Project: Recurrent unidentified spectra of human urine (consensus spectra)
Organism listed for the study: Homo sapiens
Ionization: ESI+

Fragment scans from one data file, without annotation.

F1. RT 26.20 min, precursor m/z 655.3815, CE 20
# ++++ [>50%]
655.3811
# ++ [4-15%]
89.0588, 133.0851, 184.0726, 283.2622, 297.1839, 311.2938, 315.1951, 341.3045, 395.3148

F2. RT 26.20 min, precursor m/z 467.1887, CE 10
# ++++ [>50%]
467.1887
# + [<4%]
133.0852, 255.1584, 283.1747, 291.2312, 449.3836, 451.3621

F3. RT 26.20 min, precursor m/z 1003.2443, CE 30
# ++++ [>50%]
286.9859, 1003.2429
# +++ [15-50%]
91.0518, 114.0608, 361.0219
# ++ [4-15%]
117.0796, 285.0051, 287.9888, 355.0657, 357.0636

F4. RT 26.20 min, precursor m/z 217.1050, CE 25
# ++++ [>50%]
217.1049
# + [<4%]
152.9388

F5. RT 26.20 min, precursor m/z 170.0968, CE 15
# ++++ [>50%]
170.0968
# + [<4%]
92.0498, 93.0575, 95.0131, 119.9574, 124.0397, 128.9511, 147.0254

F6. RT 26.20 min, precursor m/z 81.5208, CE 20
# ++++ [>50%]
56.9650
# +++ [15-50%]
79.0182
# ++ [4-15%]
70.0129
# + [<4%]
74.9755

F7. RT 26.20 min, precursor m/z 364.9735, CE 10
# ++++ [>50%]
228.9982
# ++ [4-15%]
296.8660, 328.9236, 364.9733

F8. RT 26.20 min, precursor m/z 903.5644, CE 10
# ++++ [>50%]
903.5648

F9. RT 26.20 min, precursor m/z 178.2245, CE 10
# ++++ [>50%]
137.9642, 155.9747
# +++ [15-50%]
113.9636, 137.0514, 137.9228, 137.9877, 155.9334
# ++ [4-15%]
127.9797, 136.0481, 137.0822

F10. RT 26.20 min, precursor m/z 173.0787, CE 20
# ++++ [>50%]
173.0787
# + [<4%]
131.9300, 149.9406

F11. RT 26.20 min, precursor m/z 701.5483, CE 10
# ++++ [>50%]
701.5477
# ++ [4-15%]
369.3511
# + [<4%]
184.0729, 333.2047, 370.3546, 371.1010, 445.1200

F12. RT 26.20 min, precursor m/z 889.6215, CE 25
# ++++ [>50%]
889.6205
# ++ [4-15%]
283.0151
# + [<4%]
87.0392, 89.0548, 227.1965, 228.1998, 283.2593, 284.0187, 285.0200, 317.2050

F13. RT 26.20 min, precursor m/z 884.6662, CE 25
# ++++ [>50%]
227.1965
# ++ [4-15%]
283.0152
# + [<4%]
228.1998

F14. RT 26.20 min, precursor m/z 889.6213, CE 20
# ++++ [>50%]
889.6201
# ++ [4-15%]
283.0151
# + [<4%]
133.0812, 227.1964, 228.1998, 283.2594, 284.0186, 285.0200, 355.0663, 629.5425

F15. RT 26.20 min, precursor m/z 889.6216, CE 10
# ++++ [>50%]
889.6204
# + [<4%]
355.0670, 429.0858, 628.5362, 629.5442

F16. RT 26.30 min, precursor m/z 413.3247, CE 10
# ++++ [>50%]
413.3241
# + [<4%]
77.8853, 153.8674, 194.0611, 211.9551, 282.9044, 348.8295, 371.7975, 389.8025, 390.7982

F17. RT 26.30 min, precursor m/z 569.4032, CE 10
# ++++ [>50%]
569.4035
# ++ [4-15%]
92.9698, 94.9726, 259.7756, 305.8550, 307.1796, 312.7774, 396.2801, 397.6859, 491.1001

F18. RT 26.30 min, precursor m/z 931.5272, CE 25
# ++++ [>50%]
286.9896
# + [<4%]
59.0595, 268.9792, 287.9931, 305.0002

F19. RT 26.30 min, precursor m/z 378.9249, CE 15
# ++++ [>50%]
228.9982, 229.9954, 230.9934
# +++ [15-50%]
378.9245
# ++ [4-15%]
80.9479, 90.9766, 238.9070, 239.9051, 242.8470, 309.9766

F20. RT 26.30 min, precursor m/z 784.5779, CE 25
# ++++ [>50%]
309.2787
# +++ [15-50%]
89.0598
# ++ [4-15%]
133.0856, 228.9981
# + [<4%]
169.8475, 353.3044, 504.9231, 603.1854, 608.6152, 727.8925

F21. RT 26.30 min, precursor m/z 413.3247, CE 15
# ++++ [>50%]
413.3243
# ++ [4-15%]
243.7225, 256.0326, 282.9055, 293.8653, 348.8245, 367.1421, 408.3669
# + [<4%]
289.1389, 363.2770

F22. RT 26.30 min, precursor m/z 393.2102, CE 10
# ++++ [>50%]
393.2106
# + [<4%]
392.8942

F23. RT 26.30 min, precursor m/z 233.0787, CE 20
# ++++ [>50%]
233.0791
# +++ [15-50%]
207.0543
# ++ [4-15%]
84.9597, 96.9218, 163.0280, 181.0385, 186.9015, 204.0542, 215.0892, 230.0700

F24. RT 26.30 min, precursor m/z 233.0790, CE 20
# ++++ [>50%]
233.0797
# +++ [15-50%]
163.0281, 189.0440, 207.0543
# ++ [4-15%]
84.9599, 119.0017, 145.0176, 176.9011, 194.9114, 195.9096

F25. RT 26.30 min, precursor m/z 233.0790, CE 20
# ++++ [>50%]
233.0794
# +++ [15-50%]
163.0282, 189.0439, 194.9117, 207.0540
# ++ [4-15%]
84.9597, 119.0018, 153.0289, 176.9009, 212.9218

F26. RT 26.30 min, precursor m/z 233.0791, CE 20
# ++++ [>50%]
233.0798
# +++ [15-50%]
163.0285, 189.0439, 207.0544
# ++ [4-15%]
84.9600, 145.0179, 153.0292, 194.9115, 212.9224, 215.0898

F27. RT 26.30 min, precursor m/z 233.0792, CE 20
# ++++ [>50%]
233.0795
# +++ [15-50%]
163.0277, 189.0439, 194.9114, 207.0542, 210.8992
# ++ [4-15%]
84.9599, 119.0018, 145.0174, 212.9217

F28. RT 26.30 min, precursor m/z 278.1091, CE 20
# ++++ [>50%]
278.1092
# ++ [4-15%]
118.0593, 233.0696, 234.0736, 260.8804
# + [<4%]
80.0670, 254.8943, 262.2331, 272.7714

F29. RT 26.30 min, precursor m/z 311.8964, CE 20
# ++++ [>50%]
74.0964, 283.1692
# +++ [15-50%]
133.0856, 176.9544, 186.1481, 239.1492, 247.9032, 284.1532, 289.1091, 294.2880

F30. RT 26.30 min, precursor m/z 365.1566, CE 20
# ++++ [>50%]
228.9980, 365.1575
# +++ [15-50%]
229.9954
# ++ [4-15%]
80.9477, 90.9766, 297.9834
# + [<4%]
99.1177, 136.0704, 306.8883, 360.9052

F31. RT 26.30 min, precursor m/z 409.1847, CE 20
# ++++ [>50%]
409.1840
# ++ [4-15%]
80.9479, 90.9767, 107.9668, 344.7981, 362.8083
# + [<4%]
302.8430, 303.6902, 332.9959, 368.2141

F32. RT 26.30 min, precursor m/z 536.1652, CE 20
# ++++ [>50%]
299.0622
# +++ [15-50%]
281.0514, 415.0374, 503.1081
# ++ [4-15%]
149.0449, 221.0849, 239.0959, 359.0290, 471.7963, 519.1415

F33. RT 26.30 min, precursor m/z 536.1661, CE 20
# ++++ [>50%]
299.0621
# +++ [15-50%]
281.0518, 415.0385, 503.1066
# ++ [4-15%]
149.0450, 167.0555, 221.0847, 359.0279, 519.1407, 527.7993

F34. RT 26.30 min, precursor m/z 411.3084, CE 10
# ++++ [>50%]
411.3081
# + [<4%]
216.9223

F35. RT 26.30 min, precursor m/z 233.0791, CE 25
# ++++ [>50%]
163.0283, 233.0804
# +++ [15-50%]
56.9649, 84.9602, 100.9913, 119.0020, 145.0175, 189.0441, 194.9112, 207.0544

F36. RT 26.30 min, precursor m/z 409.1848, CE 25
# ++++ [>50%]
409.1840
# ++ [4-15%]
80.9479, 90.9767, 344.7988
# + [<4%]
107.9668, 136.0487, 223.1110, 227.1877, 253.9897, 386.7995

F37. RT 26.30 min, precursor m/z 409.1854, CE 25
# ++++ [>50%]
409.1841
# ++ [4-15%]
80.9480, 90.9769, 236.9215, 281.9114, 334.8104, 344.7984, 362.8086, 368.2141
# + [<4%]
146.9226

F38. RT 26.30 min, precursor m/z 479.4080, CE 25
# ++++ [>50%]
479.4080
# ++ [4-15%]
140.9052, 150.0414, 178.2255, 216.9494, 247.2928, 327.6891, 344.2729, 374.7370
# + [<4%]
246.8201

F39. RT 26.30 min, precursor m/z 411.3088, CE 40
# ++++ [>50%]
411.3082
# ++ [4-15%]
80.9479, 90.9766, 184.8892, 197.0831, 200.8628, 228.9982, 287.1438, 397.2971
# + [<4%]
375.0570

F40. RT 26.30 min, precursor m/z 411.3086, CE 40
# ++++ [>50%]
411.3078
# +++ [15-50%]
80.9478
# ++ [4-15%]
90.9765, 119.9369, 136.0069, 184.8891, 228.9978, 261.9845, 294.8224

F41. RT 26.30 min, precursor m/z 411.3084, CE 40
# ++++ [>50%]
411.3081
# ++ [4-15%]
80.9478, 90.9766, 178.2273, 184.8891, 228.9981, 301.6976
# + [<4%]
90.1034, 149.0126, 357.7142

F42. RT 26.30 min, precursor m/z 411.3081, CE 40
# ++++ [>50%]
411.3080
# ++ [4-15%]
61.9964, 80.9478, 159.1160, 184.8885, 196.0184, 228.9980, 327.3302, 339.6775
# + [<4%]
228.8093

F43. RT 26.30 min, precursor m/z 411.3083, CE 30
# ++++ [>50%]
411.3080
# + [<4%]
80.9474, 90.9762, 228.9980

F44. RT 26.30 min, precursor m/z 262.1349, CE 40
# ++++ [>50%]
262.1346
# ++ [4-15%]
84.9598
# + [<4%]
60.9492, 87.0029, 90.9767, 121.1537, 136.0510, 151.8045, 163.9031, 258.7961

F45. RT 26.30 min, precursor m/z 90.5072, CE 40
# ++++ [>50%]
57.9350
# ++ [4-15%]
56.9649, 74.9377, 84.9458
# + [<4%]
58.9327, 65.0386, 75.9355

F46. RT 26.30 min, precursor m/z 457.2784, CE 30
# ++++ [>50%]
457.2783
# ++ [4-15%]
80.9480, 90.9768, 178.2251, 184.8897, 220.2455, 227.7536, 336.9989, 411.7339
# + [<4%]
411.8493

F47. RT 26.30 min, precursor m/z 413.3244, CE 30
# ++++ [>50%]
413.3243
# + [<4%]
80.9477, 90.9767, 99.0921, 134.9130, 232.9287, 323.6882, 325.9641, 344.7991, 367.6559

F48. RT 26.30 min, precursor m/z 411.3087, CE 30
# ++++ [>50%]
411.3082
# ++ [4-15%]
80.9478, 228.9977
# + [<4%]
62.9398, 90.9764, 178.2247, 229.9951, 232.1342, 245.8201, 335.2315

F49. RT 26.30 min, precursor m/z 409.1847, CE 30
# ++++ [>50%]
409.1840
# +++ [15-50%]
80.9480
# ++ [4-15%]
90.9769, 107.9672, 172.2135, 184.8900, 233.0702, 334.8124, 344.7680, 348.1231

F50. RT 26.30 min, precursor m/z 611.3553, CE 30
# ++++ [>50%]
611.3553
# ++ [4-15%]
73.0461, 91.0566, 221.0837, 239.0943, 285.0092, 355.0695, 356.0700, 357.0671
# + [<4%]
299.0611

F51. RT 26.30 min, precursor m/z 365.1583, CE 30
# ++++ [>50%]
365.1579
# ++ [4-15%]
80.9479, 82.9451, 90.9767, 184.8891, 233.0698, 277.0962, 331.8180, 332.8159
# + [<4%]
313.8083

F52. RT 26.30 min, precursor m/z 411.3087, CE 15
# ++++ [>50%]
411.3080
# + [<4%]
216.9226, 228.9979

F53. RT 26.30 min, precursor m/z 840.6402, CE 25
# ++++ [>50%]
227.1992
# ++ [4-15%]
228.2025

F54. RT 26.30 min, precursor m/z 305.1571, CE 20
# ++++ [>50%]
305.1573

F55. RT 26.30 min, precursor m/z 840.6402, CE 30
# ++++ [>50%]
227.1994
# ++ [4-15%]
228.2027

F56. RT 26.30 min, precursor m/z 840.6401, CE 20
# ++++ [>50%]
227.1992
# ++ [4-15%]
228.2025
# + [<4%]
271.2256

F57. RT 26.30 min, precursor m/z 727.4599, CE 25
# ++++ [>50%]
727.4599
# ++ [4-15%]
359.2187
# + [<4%]
89.0588, 133.0851, 184.0726, 264.2678, 317.2081, 357.2029, 358.2343, 369.3508

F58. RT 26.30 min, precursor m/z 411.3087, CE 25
# ++++ [>50%]
411.3081
# + [<4%]
80.9477, 90.9766, 228.9979, 230.9932

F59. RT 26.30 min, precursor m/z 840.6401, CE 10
# ++++ [>50%]
840.6399
# +++ [15-50%]
227.1991
# + [<4%]
228.2025, 359.2776

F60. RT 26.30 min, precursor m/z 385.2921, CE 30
# ++++ [>50%]
385.2922
# + [<4%]
87.0423, 89.0579, 97.0631, 362.0254

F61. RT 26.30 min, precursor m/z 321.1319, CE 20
# ++++ [>50%]
258.8452, 276.8559, 277.0965
# +++ [15-50%]
299.0626
# ++ [4-15%]
151.0968, 275.8535
# + [<4%]
178.2285, 281.8603

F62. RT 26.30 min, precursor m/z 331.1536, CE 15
# ++++ [>50%]
331.1535
# ++ [4-15%]
266.8731
# + [<4%]
228.9775, 248.8620, 284.8835, 289.8890, 289.9287, 290.9248, 307.9412

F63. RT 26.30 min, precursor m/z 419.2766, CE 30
# ++++ [>50%]
419.2768
# + [<4%]
149.0229, 293.1356

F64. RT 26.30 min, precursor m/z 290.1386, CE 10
# ++++ [>50%]
290.1387
# + [<4%]
168.1018, 207.9586, 225.9692, 248.9594, 248.9842, 266.8734, 266.9987

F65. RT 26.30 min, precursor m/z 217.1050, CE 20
# ++++ [>50%]
217.1049

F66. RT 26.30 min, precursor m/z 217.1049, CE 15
# ++++ [>50%]
217.1048

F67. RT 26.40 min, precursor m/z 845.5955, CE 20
# ++++ [>50%]
845.5951
# + [<4%]
283.2596

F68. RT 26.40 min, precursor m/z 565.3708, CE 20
# ++++ [>50%]
565.3719
# + [<4%]
564.6466

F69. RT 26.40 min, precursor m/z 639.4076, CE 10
# ++++ [>50%]
639.4075
# +++ [15-50%]
639.4939
# ++ [4-15%]
638.4831

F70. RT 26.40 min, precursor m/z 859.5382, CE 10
# ++++ [>50%]
859.5376

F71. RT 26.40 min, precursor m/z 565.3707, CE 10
# ++++ [>50%]
565.3718
# + [<4%]
564.6465

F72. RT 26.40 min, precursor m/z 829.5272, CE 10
# ++++ [>50%]
829.5298
# + [<4%]
283.2595, 556.8584, 692.8329

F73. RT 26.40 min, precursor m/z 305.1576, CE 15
# ++++ [>50%]
305.1573

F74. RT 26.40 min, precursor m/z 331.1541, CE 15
# ++++ [>50%]
331.1535
# ++ [4-15%]
228.9774, 266.8732, 267.8720, 308.9365
# + [<4%]
86.8700, 161.2028, 248.8627, 276.7467, 289.9282

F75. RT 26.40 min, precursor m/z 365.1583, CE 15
# ++++ [>50%]
365.1581
# + [<4%]
64.9247, 80.9480, 81.9636, 108.0581, 112.1200, 115.9996, 122.0567, 249.8842

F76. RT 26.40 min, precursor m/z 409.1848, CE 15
# ++++ [>50%]
409.1843
# + [<4%]
80.9479, 97.8913, 121.9468, 136.0479, 144.0381, 169.0845, 178.2247, 344.7987, 395.9960

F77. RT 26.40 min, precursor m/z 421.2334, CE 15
# ++++ [>50%]
421.2331
# +++ [15-50%]
341.2668
# + [<4%]
91.9942, 134.0191, 156.0412, 217.1920, 294.8473, 345.0718, 385.0762, 392.8246

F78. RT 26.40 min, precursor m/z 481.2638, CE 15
# ++++ [>50%]
481.2631
# ++ [4-15%]
80.9479, 90.9768, 93.9792, 201.0063, 263.3298, 324.2968, 327.9232, 332.8205, 434.8679

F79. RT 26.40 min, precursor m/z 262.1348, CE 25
# ++++ [>50%]
262.1348

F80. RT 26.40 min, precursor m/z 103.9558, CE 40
# ++++ [>50%]
62.9292
# ++ [4-15%]
58.0653
# + [<4%]
59.0686

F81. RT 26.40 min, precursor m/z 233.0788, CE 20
# ++++ [>50%]
233.0788
# +++ [15-50%]
207.0541
# ++ [4-15%]
163.0282, 175.1311, 181.0383, 186.0443, 204.0547, 212.9217, 215.0892, 230.0696

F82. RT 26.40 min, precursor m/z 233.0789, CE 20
# ++++ [>50%]
233.0798
# +++ [15-50%]
163.0281, 194.9113, 207.0544
# ++ [4-15%]
84.9599, 119.0018, 145.0175, 153.0287, 181.0387, 189.0439

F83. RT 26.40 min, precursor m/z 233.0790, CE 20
# ++++ [>50%]
233.0797
# +++ [15-50%]
163.0281, 189.0437, 194.9115, 207.0543
# ++ [4-15%]
84.9600, 119.0018, 145.0174, 176.9007, 209.9793

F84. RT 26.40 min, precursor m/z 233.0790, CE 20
# ++++ [>50%]
233.0795
# +++ [15-50%]
163.0280, 207.0546
# ++ [4-15%]
84.9600, 119.0020, 153.0285, 178.2252, 189.0439, 194.9116, 212.9223

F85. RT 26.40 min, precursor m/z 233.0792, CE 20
# ++++ [>50%]
233.0798
# +++ [15-50%]
163.0283, 189.0437, 207.0546
# ++ [4-15%]
84.9598, 119.0020, 145.0175, 176.9006, 194.9112, 195.9093

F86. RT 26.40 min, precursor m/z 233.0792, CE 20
# ++++ [>50%]
233.0796
# +++ [15-50%]
163.0284, 194.9116, 207.0546
# ++ [4-15%]
84.9599, 145.0175, 153.0289, 189.0437, 209.9788, 212.9219

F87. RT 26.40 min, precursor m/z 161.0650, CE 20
# ++++ [>50%]
139.0519, 161.0650
# +++ [15-50%]
119.9574, 126.0441
# ++ [4-15%]
104.0309, 117.0388, 148.0572
# + [<4%]
96.9413, 113.0361, 137.9679

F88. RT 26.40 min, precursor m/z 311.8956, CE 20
# ++++ [>50%]
190.0842, 247.9040, 283.1698
# +++ [15-50%]
88.0759, 102.0404, 203.1286, 209.8140, 233.8226, 265.1578, 306.8434

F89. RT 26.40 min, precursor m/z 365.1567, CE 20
# ++++ [>50%]
365.1574
# + [<4%]
71.9925, 77.9870, 79.0858, 103.0544, 133.9985, 171.0758, 179.8801, 244.1423, 304.2980

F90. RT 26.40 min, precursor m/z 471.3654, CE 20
# ++++ [>50%]
471.3665
# ++ [4-15%]
178.2292
# + [<4%]
71.9008, 172.1165, 209.2165, 235.7782, 313.9725, 408.9742

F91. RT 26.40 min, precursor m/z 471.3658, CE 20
# ++++ [>50%]
471.3657
# + [<4%]
97.8570, 158.8160, 163.0610, 193.0456, 214.0330, 230.0805, 231.7460, 283.0657, 295.7218

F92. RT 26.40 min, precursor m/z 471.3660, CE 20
# ++++ [>50%]
471.3668
# ++ [4-15%]
178.2287
# + [<4%]
110.0314, 123.0472, 309.3755, 315.2584, 352.8673, 379.3528, 419.6965, 430.6774

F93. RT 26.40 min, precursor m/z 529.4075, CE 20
# ++++ [>50%]
529.4075
# + [<4%]
53.0760, 90.9766, 209.8062, 285.7747, 293.1946, 347.8029, 415.2911

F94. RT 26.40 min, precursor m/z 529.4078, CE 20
# ++++ [>50%]
529.4073
# ++ [4-15%]
169.0219, 238.0535, 276.0877, 326.7561, 385.9098, 387.1259, 418.3396, 463.5017, 485.4843

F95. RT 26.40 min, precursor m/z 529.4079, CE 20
# ++++ [>50%]
529.4075
# + [<4%]
68.9160, 73.9525, 178.2289, 262.7160, 264.8327, 270.0257, 295.9729, 411.0061, 439.2120

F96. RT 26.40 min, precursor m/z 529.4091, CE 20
# ++++ [>50%]
529.4078
# ++ [4-15%]
178.2297
# + [<4%]
102.8782, 158.8511, 236.8206, 287.1741, 385.9397, 496.0353, 502.4102, 522.9722

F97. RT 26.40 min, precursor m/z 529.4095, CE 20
# ++++ [>50%]
529.4083
# + [<4%]
90.9768, 121.1343, 133.0856, 178.2260, 385.0374, 385.2471, 415.6673, 457.1569, 510.8291

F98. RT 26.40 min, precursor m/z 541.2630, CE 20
# ++++ [>50%]
541.2629
# ++ [4-15%]
118.0098, 133.0863, 178.2280, 357.3384, 363.3999, 369.1169, 393.3255, 462.7816, 509.4823

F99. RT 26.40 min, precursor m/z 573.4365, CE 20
# ++++ [>50%]
573.4352
# ++ [4-15%]
89.0803, 133.0864, 146.8187, 151.9087, 172.9489, 379.4525, 421.3264, 509.1383, 516.5073

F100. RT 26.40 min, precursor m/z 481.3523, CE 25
# ++++ [>50%]
481.3507
# ++ [4-15%]
178.2145, 179.9124, 182.0626, 184.8893, 269.8725, 301.8777, 438.2986, 449.2108, 464.0375

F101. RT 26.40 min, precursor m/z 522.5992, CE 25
# ++++ [>50%]
522.5982
# + [<4%]
101.8577, 142.1145, 232.8406, 233.0274, 236.9653, 252.0848, 274.0441, 332.8683, 359.8394

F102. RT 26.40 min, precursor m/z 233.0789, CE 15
# ++++ [>50%]
233.0790
# +++ [15-50%]
96.9218, 191.9711, 209.9797
# ++ [4-15%]
107.9668, 173.0784, 191.9945, 202.9805, 206.9753, 210.9806

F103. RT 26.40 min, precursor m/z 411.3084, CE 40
# ++++ [>50%]
411.3083
# +++ [15-50%]
80.9481
# ++ [4-15%]
57.0150, 90.9766, 185.8894, 203.0323, 228.9982, 271.7401, 320.6523, 377.2314

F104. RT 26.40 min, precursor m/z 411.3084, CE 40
# ++++ [>50%]
411.3078
# +++ [15-50%]
80.9478
# ++ [4-15%]
146.1226, 221.1510, 228.9986, 238.0319, 250.9290, 302.0800, 360.2305, 389.4564

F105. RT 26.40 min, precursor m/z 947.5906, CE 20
# ++++ [>50%]
947.5909
# ++ [4-15%]
302.9607
# + [<4%]
59.0437, 89.0544, 133.0808, 286.9862, 311.2904, 587.2244, 607.1928, 879.4961

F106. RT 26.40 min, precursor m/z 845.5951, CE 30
# ++++ [>50%]
845.5952
# + [<4%]
87.0394, 89.0550, 227.1967, 228.2002, 283.2596

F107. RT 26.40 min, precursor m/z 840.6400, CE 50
# ++++ [>50%]
227.1981
# ++ [4-15%]
57.0669, 71.0827, 81.0670, 95.0828, 228.2015
# + [<4%]
67.0513, 73.0255, 85.0983, 109.0984

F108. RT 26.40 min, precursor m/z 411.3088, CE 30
# ++++ [>50%]
411.3081
# ++ [4-15%]
178.2258, 228.9981
# + [<4%]
80.9478, 90.9766, 92.8970, 229.9958, 254.8250, 352.9939, 408.1461

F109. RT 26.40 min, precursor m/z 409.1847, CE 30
# ++++ [>50%]
409.1836
# ++ [4-15%]
80.9480, 90.9769, 128.0383, 162.8189, 163.1182, 200.8752, 278.9752, 316.8027, 334.8115

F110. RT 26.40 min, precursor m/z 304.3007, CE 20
# ++++ [>50%]
304.3006
# ++ [4-15%]
212.2376

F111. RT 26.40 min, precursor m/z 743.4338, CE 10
# ++++ [>50%]
743.4330
# + [<4%]
742.4811

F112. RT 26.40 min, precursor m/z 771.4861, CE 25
# ++++ [>50%]
771.4868
# +++ [15-50%]
195.0984
# ++ [4-15%]
184.0725, 195.0021, 489.3546, 515.3702
# + [<4%]
89.0587, 95.0845, 133.0849, 599.5009

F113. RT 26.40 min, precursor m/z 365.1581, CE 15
# ++++ [>50%]
365.1579
# + [<4%]
80.9479

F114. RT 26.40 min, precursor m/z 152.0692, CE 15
# ++++ [>50%]
110.0594, 152.0693
# +++ [15-50%]
88.0040, 97.0092, 111.0196
# ++ [4-15%]
115.9633, 133.9736
# + [<4%]
100.0135, 134.0590, 138.9790

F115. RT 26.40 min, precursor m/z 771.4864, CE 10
# ++++ [>50%]
771.4866
# +++ [15-50%]
771.6141
# + [<4%]
770.6322

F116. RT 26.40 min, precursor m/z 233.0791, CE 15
# ++++ [>50%]
233.0797
# ++ [4-15%]
163.0281, 189.0439, 194.9114, 207.0544
# + [<4%]
84.9599, 203.0118, 206.9114, 209.9788, 224.9221

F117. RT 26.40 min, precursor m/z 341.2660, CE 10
# ++++ [>50%]
341.2663
# + [<4%]
80.9464, 272.9439, 300.8774, 301.0751, 318.8882

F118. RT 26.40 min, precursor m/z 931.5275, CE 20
# ++++ [>50%]
286.9896
# ++ [4-15%]
59.0596
# + [<4%]
287.9930, 305.0002, 931.5275
